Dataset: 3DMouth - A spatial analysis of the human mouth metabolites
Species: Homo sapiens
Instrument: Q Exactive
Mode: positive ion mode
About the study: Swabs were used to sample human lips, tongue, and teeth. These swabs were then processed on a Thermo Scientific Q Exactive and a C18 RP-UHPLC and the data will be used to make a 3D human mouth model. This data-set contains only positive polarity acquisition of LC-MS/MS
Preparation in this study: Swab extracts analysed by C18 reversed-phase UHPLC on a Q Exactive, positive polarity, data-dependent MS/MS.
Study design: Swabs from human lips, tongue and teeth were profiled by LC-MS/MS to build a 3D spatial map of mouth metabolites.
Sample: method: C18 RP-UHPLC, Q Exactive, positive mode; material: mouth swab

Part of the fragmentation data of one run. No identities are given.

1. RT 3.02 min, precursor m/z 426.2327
over 40%: 217.107 | 10 to 40%: 173.081	155.070	218.110	111.044	261.133	323.170 | up to 10%: 87.045	199.096	129.055	89.060	88.076

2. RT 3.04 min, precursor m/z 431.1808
over 40%: 155.070	123.092	149.071 | 10 to 40%: 173.081	167.081	103.076	217.107	111.044	207.113	315.145 | up to 10%: 297.134	389.181	114.092	117.091	83.050	147.102	127.075	89.060

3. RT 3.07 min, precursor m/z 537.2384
over 40%: 537.239 | up to 10%: 345.152	114.093	520.207	519.202	123.093	140.070	346.158	299.065	327.144	103.077	149.072

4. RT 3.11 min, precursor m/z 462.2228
over 40%: 123.092 | 10 to 40%: 149.071	271.155 | up to 10%: 314.160	124.095	158.117	166.097	297.135	114.092	155.070	192.077	108.068	167.118	111.044	173.081	106.065

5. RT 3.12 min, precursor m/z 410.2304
over 40%: 365.170	155.070 | 10 to 40%: 259.107	366.174	149.071	193.097	241.097	321.145	277.159 | up to 10%: 303.134	114.092	111.046	347.160	173.083	156.074	217.107	158.118	95.016

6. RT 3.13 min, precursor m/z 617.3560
over 40%: 103.076	147.047 | 10 to 40%: 95.016	147.102	191.073 | up to 10%: 149.071	121.032	89.060	165.058	123.092	117.091	77.006	104.079	217.107	133.086	87.045	145.068	155.070

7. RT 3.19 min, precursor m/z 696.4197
over 40%: 103.076	147.047 | 10 to 40%: 147.102	191.073	95.016 | up to 10%: 235.099	89.060	117.091	104.079	165.058	121.032	87.045	133.086	77.006	145.068	148.048

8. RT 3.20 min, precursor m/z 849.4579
over 40%: 158.118	114.092 | 10 to 40%: 155.070	849.458	173.081 | up to 10%: 159.121	217.107	111.044

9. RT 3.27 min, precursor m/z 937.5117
over 40%: 158.118	114.092 | 10 to 40%: 155.070	937.511 | up to 10%: 159.121	173.081	111.044	217.107

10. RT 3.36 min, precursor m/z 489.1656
over 40%: 251.080	489.165 | 10 to 40%: 273.064	361.117	163.028	291.075 | up to 10%: 252.083	255.053	362.120	181.038	274.068	145.017	207.054	317.090

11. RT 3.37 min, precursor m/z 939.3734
over 40%: 489.164	251.080 | 10 to 40%: 490.167	361.117	273.064 | up to 10%: 163.028	291.075	252.083	362.120	255.054

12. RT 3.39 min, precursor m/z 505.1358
over 40%: 505.136	377.089	289.036	288.029	271.026	179.000	123.092 | 10 to 40%: 267.052	378.092	315.052	245.047	306.040	149.071	290.038	167.118	376.082 | up to 10%: 272.029	245.011

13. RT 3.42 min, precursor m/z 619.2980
over 40%: 123.092	149.071 | 10 to 40%: 217.107	155.070	259.108	297.134	193.097	173.081	255.134	233.128	215.118	219.076	365.171	213.102	111.044	403.197	513.235	261.133

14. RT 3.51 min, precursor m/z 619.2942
over 40%: 123.092	149.071 | 10 to 40%: 217.107	155.070	193.097	255.134	259.108	233.128	365.171	173.081	215.118	219.076	111.044	403.197	513.234	297.134 | up to 10%: 124.095	150.075

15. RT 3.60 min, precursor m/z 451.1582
over 40%: 451.159 | 10 to 40%: 155.070	173.081	217.107	114.092	111.044 | up to 10%: 433.207	103.076	129.055	261.133	218.110	89.060	156.074	219.076	83.050	434.210	174.084	101.060

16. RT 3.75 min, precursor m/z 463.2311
over 40%: 463.230 | up to 10%: 123.092	268.083	149.071	219.076	155.072	114.092	89.060	173.081	103.076	273.101	111.044	447.287	271.159	167.084	158.118	163.028	273.069

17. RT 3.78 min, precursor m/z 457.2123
over 40%: 149.071 | 10 to 40%: 399.166	123.092	167.081	233.092	207.113	341.124	323.113 | up to 10%: 400.169	355.176	150.075	175.050	381.155	315.144	457.206	166.097	103.076	163.123

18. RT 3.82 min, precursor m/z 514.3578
over 40%: 103.076	219.076	217.107	514.358	155.070 | 10 to 40%: 147.101	173.081	281.113	89.060	107.071	261.133	497.212	111.044	158.118	114.091	220.079 | up to 10%: 218.110	117.091

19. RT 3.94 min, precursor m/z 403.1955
over 40%: 155.070 | 10 to 40%: 187.096	111.044	403.192	156.074 | up to 10%: 83.050	129.055	127.075	115.076	359.169	113.060

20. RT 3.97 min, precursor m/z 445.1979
over 40%: 123.092 | 10 to 40%: 149.071	103.076 | up to 10%: 297.134	124.095	271.155	108.068	323.113	106.065	445.197	150.075

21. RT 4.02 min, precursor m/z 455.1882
over 40%: 455.188 | up to 10%: 149.071

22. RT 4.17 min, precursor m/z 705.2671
over 40%: 251.080	705.264	273.064	361.117 | 10 to 40%: 158.118	163.028	291.075	155.070	114.092 | up to 10%: 103.076	289.212	255.053	252.083	362.120	489.164	274.068	181.038	317.090

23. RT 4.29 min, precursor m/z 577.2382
over 40%: 149.071	123.092 | 10 to 40%: 219.076	155.070	193.097	297.134	255.134	89.060	323.113	107.071	103.076 | up to 10%: 173.081	150.074	217.107	281.113	403.197	167.082	111.044

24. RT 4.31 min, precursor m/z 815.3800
over 40%: 155.070	217.107	173.081 | 10 to 40%: 259.107	193.097	149.071	433.207	111.044	365.170	213.102	389.180 | up to 10%: 261.133	156.074	175.050	129.055	581.270	260.111	215.118

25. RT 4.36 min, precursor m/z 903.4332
over 40%: 155.070 | 10 to 40%: 217.107	173.081	259.107	193.097	149.071	111.044	433.207	365.170	213.102 | up to 10%: 261.133	156.074	649.306	175.087	83.050	175.050	129.055	260.111

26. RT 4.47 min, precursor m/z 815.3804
over 40%: 155.070	173.081	217.107 | 10 to 40%: 259.107	193.097	365.170	111.044	433.206	149.071	389.180	213.102 | up to 10%: 156.074	231.113	261.133	260.111	129.055	303.133	175.050

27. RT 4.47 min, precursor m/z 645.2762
over 40%: 155.070	219.076	149.071	217.107	365.170	193.097 | 10 to 40%: 173.081	259.107	111.044	281.113	107.071	645.276	366.173	241.097	89.060	220.079 | up to 10%: 175.086	321.144

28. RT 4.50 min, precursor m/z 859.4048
over 40%: 155.070	217.107 | 10 to 40%: 173.081	259.108	193.097	111.044	149.071	365.170	433.206	175.087	389.180	156.076 | up to 10%: 261.133	303.133	213.102	605.279	231.112	129.055

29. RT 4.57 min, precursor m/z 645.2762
over 40%: 155.070	219.076	149.071	217.107	365.170	193.097 | 10 to 40%: 173.081	111.044	259.107	281.113	107.070	645.276	366.174	89.060	241.097	220.079 | up to 10%: 175.086	255.133

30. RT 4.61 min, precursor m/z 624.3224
over 40%: 113.060	155.070 | 10 to 40%: 217.107	433.207	173.081	329.159	111.044	103.076	225.043	261.133	175.097 | up to 10%: 434.210	156.074	114.063	389.180	147.101	218.110	89.060

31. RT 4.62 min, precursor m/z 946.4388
over 40%: 155.070	217.107 | 10 to 40%: 149.071	173.081	219.076	128.071	111.044	192.076	259.107	408.176	193.100	255.133	433.207	365.170	261.133 | up to 10%: 156.074	198.076	649.304

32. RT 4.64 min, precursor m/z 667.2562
over 40%: 667.258 | 10 to 40%: 155.070	225.043 | up to 10%: 103.076	173.081	217.107	219.076	111.044	519.194	493.214	200.240	433.205	147.103	227.022	251.062	89.061	501.184	389.181

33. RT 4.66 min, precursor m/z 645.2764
over 40%: 155.070	219.076	217.107	149.071	193.097	365.170 | 10 to 40%: 173.081	111.044	259.107	107.070	281.113	220.080	89.060	366.173	175.050 | up to 10%: 156.074	213.102	261.133

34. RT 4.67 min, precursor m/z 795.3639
over 40%: 155.070	173.081	217.107 | 10 to 40%: 433.206	111.044	389.180 | up to 10%: 156.073	259.107	129.055	434.210	83.050	649.306	174.084	218.110	261.133	345.154	127.075	199.096

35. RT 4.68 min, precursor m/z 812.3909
over 40%: 155.070	173.081	217.107 | 10 to 40%: 433.207	111.044	389.180 | up to 10%: 156.074	434.210	649.307	129.055	259.108	218.110	345.154	174.084	797.370	261.133	83.050	561.253

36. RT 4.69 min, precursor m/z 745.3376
over 40%: 217.107	219.076	155.070	187.096	173.081 | 10 to 40%: 111.044	281.113	107.072	261.133	325.139	129.055	89.060	220.079	161.081	249.133	218.110 | up to 10%: 143.070	115.075

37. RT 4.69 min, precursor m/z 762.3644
over 40%: 217.107	219.076	155.070	187.096	173.081 | 10 to 40%: 111.044	281.113	107.071	149.071	249.133	89.060	325.139	261.133	129.055	218.111	220.079	161.081 | up to 10%: 497.212

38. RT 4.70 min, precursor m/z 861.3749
over 40%: 155.070	219.076	149.071	217.107 | 10 to 40%: 259.107	173.081	193.097	365.170	111.044	213.102	433.206	861.373	175.087	175.050 | up to 10%: 156.074	323.114	261.133	107.071

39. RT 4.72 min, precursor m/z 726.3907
over 40%: 155.070	187.096	433.207	217.107 | 10 to 40%: 173.081	111.044	161.081	261.133	403.196	143.072	129.055	87.045	249.133 | up to 10%: 115.077	156.074	389.180	103.076	434.209

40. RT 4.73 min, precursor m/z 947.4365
over 40%: 155.070	217.107	173.081 | 10 to 40%: 219.076	111.044	433.207	505.212	261.133	156.074	281.113 | up to 10%: 175.087	218.111	103.076	505.713	193.097	107.072	389.180	434.211

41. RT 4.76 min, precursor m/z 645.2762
over 40%: 219.076	155.070	217.107	149.071	193.097	365.170	173.081	259.107 | 10 to 40%: 111.044	107.070	281.113	323.113	213.102	175.050	89.060	261.133	220.079	175.086

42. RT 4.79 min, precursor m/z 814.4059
over 40%: 155.070	87.045 | 10 to 40%: 217.107	433.206	173.081	111.044	303.143 | up to 10%: 261.133	156.074	649.306	434.209	83.050	389.181	218.110	129.055	650.309	127.075	158.117

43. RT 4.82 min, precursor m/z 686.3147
over 40%: 155.070	219.076	217.107	173.081 | 10 to 40%: 389.180	261.133	111.044	669.286	433.207	281.113 | up to 10%: 156.074	220.080	435.175	477.232	325.139	670.290	237.087	263.102

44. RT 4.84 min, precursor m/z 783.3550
over 40%: 155.070	173.081	111.044	217.107 | 10 to 40%: 617.280	259.108	401.181	185.081	129.055	149.071	783.352	433.206	229.107	618.283	83.050 | up to 10%: 365.170	156.074	193.097

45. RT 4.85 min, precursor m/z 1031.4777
over 40%: 155.070	173.081 | 10 to 40%: 217.107	259.108	193.097	111.046	433.207	365.171	149.071	213.106 | up to 10%: 389.181	156.074	261.134	83.050	581.271	175.051	218.110	215.118

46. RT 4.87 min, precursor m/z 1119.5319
over 40%: 155.070 | 10 to 40%: 217.107	173.081	259.107	193.097	111.044	149.071	433.207	365.170	213.102 | up to 10%: 261.133	156.074	83.050	175.050	129.055	649.306	175.087	231.116

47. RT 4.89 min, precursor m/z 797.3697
over 40%: 155.070	259.108 | 10 to 40%: 173.081	111.044	217.107	231.113	193.097	303.134	797.369	149.071	213.102 | up to 10%: 175.050	260.111	156.074	433.207	241.097	475.207	83.050

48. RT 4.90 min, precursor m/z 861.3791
over 40%: 155.070	219.076	149.071 | 10 to 40%: 217.107	259.107	193.097	173.081	111.044	365.170	433.206	213.102 | up to 10%: 175.086	156.073	175.050	323.113	107.070	241.096	231.113

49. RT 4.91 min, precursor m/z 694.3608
over 40%: 155.070 | 10 to 40%: 649.306	217.107	173.081	111.044	156.074 | up to 10%: 83.050	694.353	650.309	261.133	127.075	605.280	218.110	129.055	389.180	433.207

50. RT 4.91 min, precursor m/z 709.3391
over 40%: 155.070 | 10 to 40%: 217.107	173.081	649.306	111.044	693.332 | up to 10%: 650.309	156.074	83.050	605.280	129.055	261.133	389.180	433.206	127.075	199.096

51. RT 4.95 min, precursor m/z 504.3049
over 40%: 103.076 | 10 to 40%: 147.102	207.087 | up to 10%: 251.113	147.047	181.071	104.079	191.073	159.102	115.076	263.113

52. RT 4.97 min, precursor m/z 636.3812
over 40%: 103.076 | 10 to 40%: 147.101	147.047 | up to 10%: 191.073	207.087	104.079	251.113	115.076	95.016	89.060	159.101	181.071	117.091	87.045

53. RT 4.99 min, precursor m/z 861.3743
over 40%: 155.070	219.076	217.107 | 10 to 40%: 149.071	259.108	193.097	173.081	365.170	111.044	433.207	175.087 | up to 10%: 158.117	213.102	323.113	261.133	156.074	175.050	107.071

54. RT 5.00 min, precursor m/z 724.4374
over 40%: 103.076 | 10 to 40%: 147.102	147.047	155.070 | up to 10%: 89.060	191.073	207.087	104.079	344.130	117.091	115.075	87.045	133.086	159.102	251.112	95.016	217.107	173.081

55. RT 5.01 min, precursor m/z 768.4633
over 40%: 103.076	155.070 | 10 to 40%: 147.102	445.172	173.081	217.107	111.044	147.047	445.674	89.060	156.074 | up to 10%: 191.073	273.065	117.091	115.076	83.050	251.080	207.087

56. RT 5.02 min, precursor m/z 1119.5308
over 40%: 155.070 | 10 to 40%: 259.108	217.107	173.081	111.044	193.097	433.207	365.170	149.071 | up to 10%: 261.133	213.102	231.113	156.074	83.050	303.133	175.050	129.055	649.307

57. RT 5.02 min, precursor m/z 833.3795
over 40%: 155.070	111.044	173.081 | 10 to 40%: 217.107	833.376	129.055	229.107	433.207 | up to 10%: 83.050	156.074	389.180	101.060	147.065	175.075	174.084	127.075	123.081	218.110

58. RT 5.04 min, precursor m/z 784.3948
over 40%: 155.070 | 10 to 40%: 217.107	173.081	111.044	693.332	433.207	156.074 | up to 10%: 261.133	101.060	649.306	158.117	694.336	389.180	114.092	83.050	129.055	218.110	434.209

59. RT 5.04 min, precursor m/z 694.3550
over 40%: 155.070 | 10 to 40%: 217.107	173.081	111.044	649.306	158.118	677.301 | up to 10%: 129.055	114.092	156.074	83.050	433.206	678.305	215.091	650.311	127.075	694.362	261.133

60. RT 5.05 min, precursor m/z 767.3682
over 40%: 155.070 | 10 to 40%: 217.107	173.081	103.076	111.044	101.061	156.074	445.172 | up to 10%: 261.133	433.207	83.050	389.180	147.102	114.092	129.055	89.061	218.114	127.076
